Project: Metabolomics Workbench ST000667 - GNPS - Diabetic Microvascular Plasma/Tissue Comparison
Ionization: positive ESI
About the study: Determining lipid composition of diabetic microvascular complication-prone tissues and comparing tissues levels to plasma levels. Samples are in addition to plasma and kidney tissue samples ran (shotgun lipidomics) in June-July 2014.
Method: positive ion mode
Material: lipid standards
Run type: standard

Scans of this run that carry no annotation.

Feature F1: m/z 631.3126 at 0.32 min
strong (>30%): 155.0605 173.0698 217.0940 389.1585 433.1810
medium (5-30%): 261.1175 345.1353 477.2058 527.7269 558.7438 561.2219 605.2474 613.7592 622.7632

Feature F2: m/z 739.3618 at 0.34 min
strong (>30%): 739.3621
medium (5-30%): 155.0694 173.0803 217.1069 345.1544 389.1804 433.2064 477.2329 561.2549 605.2804 649.3055 693.3321 721.8417 730.8471

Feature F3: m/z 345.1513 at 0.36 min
strong (>30%): 345.1517
medium (5-30%): 262.9808
weak (<5%): 104.9925 180.9780 328.0797 328.2055

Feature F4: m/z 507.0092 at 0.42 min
strong (>30%): 507.0112
medium (5-30%): 187.0983 395.0451 397.0401
weak (<5%): 151.1219 172.9752 189.0953 205.1088 285.0749 287.0733 446.9202 505.3887

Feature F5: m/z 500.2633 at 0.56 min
strong (>30%): 387.1803 483.3522
medium (5-30%): 59.0510 105.0699 117.0907 121.0645 175.1322 233.1741 267.1221 291.2159 500.2640

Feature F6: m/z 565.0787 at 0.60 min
strong (>30%): 371.0544
medium (5-30%): 195.0361 329.0065 565.0869
weak (<5%): 268.9514 311.0010

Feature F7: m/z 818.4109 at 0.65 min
strong (>30%): 415.2118 432.2382
medium (5-30%): 119.0860 281.1386 387.1807 404.2067 818.4062

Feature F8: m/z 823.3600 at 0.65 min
strong (>30%): 437.1918
medium (5-30%): 409.1629 823.3679

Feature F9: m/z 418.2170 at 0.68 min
strong (>30%): 98.9873 119.0847 120.0886 256.9694 324.9142 400.9275 418.2210
medium (5-30%): 105.0726 210.9501 212.9435 322.9171 383.2436 383.3099 401.1835

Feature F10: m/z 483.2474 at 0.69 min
strong (>30%): 69.0467 415.2107 483.2499
medium (5-30%): 119.0862
weak (<5%): 135.0804 214.9926 281.1361 283.1769 284.1759 295.1216 422.9721

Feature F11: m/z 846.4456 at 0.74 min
strong (>30%): 415.2101 432.2373
medium (5-30%): 119.0857 281.1375 846.4409

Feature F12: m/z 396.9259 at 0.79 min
strong (>30%): 256.9634 318.9199 320.9171 396.9315
medium (5-30%): 98.9749 98.9855 149.0256 208.9504 216.9523 249.0830 277.0217 294.9203 295.0464
weak (<5%): 276.9348
